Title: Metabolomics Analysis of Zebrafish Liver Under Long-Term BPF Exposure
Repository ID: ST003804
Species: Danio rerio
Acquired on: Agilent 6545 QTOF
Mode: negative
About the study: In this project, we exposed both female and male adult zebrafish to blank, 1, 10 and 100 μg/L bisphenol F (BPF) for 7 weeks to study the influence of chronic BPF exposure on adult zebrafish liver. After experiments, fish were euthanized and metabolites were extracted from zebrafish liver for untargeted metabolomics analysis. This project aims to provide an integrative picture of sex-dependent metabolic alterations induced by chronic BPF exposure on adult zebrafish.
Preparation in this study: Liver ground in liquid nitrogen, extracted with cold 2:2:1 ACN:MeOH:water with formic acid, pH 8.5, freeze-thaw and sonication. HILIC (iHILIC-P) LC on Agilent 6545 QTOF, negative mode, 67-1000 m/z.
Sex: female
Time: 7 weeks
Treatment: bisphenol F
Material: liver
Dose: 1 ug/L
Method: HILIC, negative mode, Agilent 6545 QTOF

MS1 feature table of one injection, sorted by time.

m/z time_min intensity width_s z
81.0 12.22 2.8e2 26 -
85.0 12.27 3.0e2 8 -
339.9 12.33 3.0e2 9 -
97.0 12.38 4.1e2 59 -
115.1 12.38 3.0e2 15 -
81.0 12.68 2.7e2 15 -
115.1 12.71 3.0e2 10 -
154.9 12.85 2.7e2 15 -
81.0 12.86 2.4e2 8 -
97.0 13.49 3.3e2 52 -
96.0 13.99 3.5e2 50 -
293.2 14.01 2.8e2 29 -
81.0 14.02 2.9e2 11 -
133.0 14.16 3.0e2 11 -
133.0 14.42 2.8e2 23 -
97.0 14.50 3.3e2 9 -
115.1 14.62 2.8e2 13 -
293.2 14.82 3.1e2 27 -
96.0 14.84 3.3e2 18 -
115.1 14.95 2.7e2 10 -
96.0 15.12 2.7e2 12 -
123.9 15.17 3.0e2 16 -
97.0 15.91 3.0e2 16 -
96.0 16.00 4.0e2 27 -
85.0 16.01 3.0e2 16 -
325.0 16.21 3.2e2 15 -
183.0 16.30 3.0e2 31 -
246.0 16.31 3.0e2 29 -
491.0 16.40 3.3e2 24 -
85.0 16.48 3.1e2 10 -
196.0 16.55 3.3e2 58 -
325.0 16.63 3.0e2 28 -
281.0 16.91 3.0e2 15 -
196.0 17.28 4.1e2 11 -
325.0 17.45 3.1e2 23 -
246.0 17.48 2.9e2 16 -
281.0 17.66 3.2e2 46 -
85.0 18.00 3.0e2 16 -
325.0 18.02 2.8e2 17 -
103.0 18.13 3.7e2 32 -
246.0 18.22 3.3e2 17 -
491.0 18.23 2.8e2 22 -
196.0 18.25 2.8e2 12 -
281.0 18.38 3.5e2 111 -
85.0 18.55 3.2e2 35 -
103.0 18.95 3.1e2 32 -
95.0 18.97 3.2e2 16 -
325.0 19.03 2.9e2 15 -
957.0 19.07 3.0e2 17 -
491.0 19.10 3.0e2 19 -
196.0 19.38 3.4e2 29 -
491.0 19.43 3.0e2 10 -
265.0 19.73 2.4e2 6 -
85.0 19.75 3.8e2 37 -
196.0 19.82 3.3e2 18 -
103.0 19.82 3.2e2 37 -
325.0 19.92 2.9e2 17 -
196.0 20.10 3.3e2 23 -
85.0 20.15 3.8e2 30 -
95.0 20.15 3.3e2 7 -
491.0 20.25 3.0e2 67 -
103.0 20.28 3.7e2 20 -
95.0 20.32 2.9e2 5 -
246.0 20.35 2.5e2 20 -
196.0 20.45 2.7e2 7 -
95.0 20.58 2.9e2 14 -
281.0 20.72 3.7e2 66 -
103.0 20.82 3.2e2 29 -
246.0 20.88 2.8e2 15 -
95.0 21.00 3.1e2 8 -
325.0 21.00 2.9e2 9 -
85.0 21.17 3.3e2 39 -
103.0 21.22 3.9e2 24 -
967.0 21.52 2.8e2 6 -
196.0 21.67 3.0e2 19 -
85.0 21.77 2.8e2 17 -
281.0 21.90 3.4e2 8 -
103.0 21.94 3.8e2 73 -
246.0 21.95 2.8e2 25 -
957.0 21.95 2.5e2 7 -
265.0 22.00 2.4e2 9 -
281.0 22.10 3.1e2 40 -
196.0 22.17 3.5e2 17 -
85.0 22.25 3.0e2 11 -
491.0 22.30 3.0e2 75 -
325.0 22.39 2.9e2 7 -
495.0 22.42 2.9e2 8 -
95.0 22.47 2.5e2 5 -
325.0 22.59 2.7e2 9 -
196.0 22.64 3.0e2 13 -
85.0 22.74 3.5e2 23 -
281.0 22.94 3.4e2 36 -
85.0 23.00 3.2e2 22 -
957.0 23.14 2.7e2 11 -
196.0 23.20 3.2e2 27 -
265.0 23.20 2.7e2 10 -
491.0 23.29 3.1e2 65 -
85.0 23.35 3.2e2 10 -
95.0 23.50 3.2e2 15 -
103.0 23.60 3.2e2 31 -
246.0 23.72 2.6e2 7 -
325.0 23.74 2.8e2 18 -
957.0 23.74 2.6e2 12 -
85.0 23.80 2.8e2 9 -
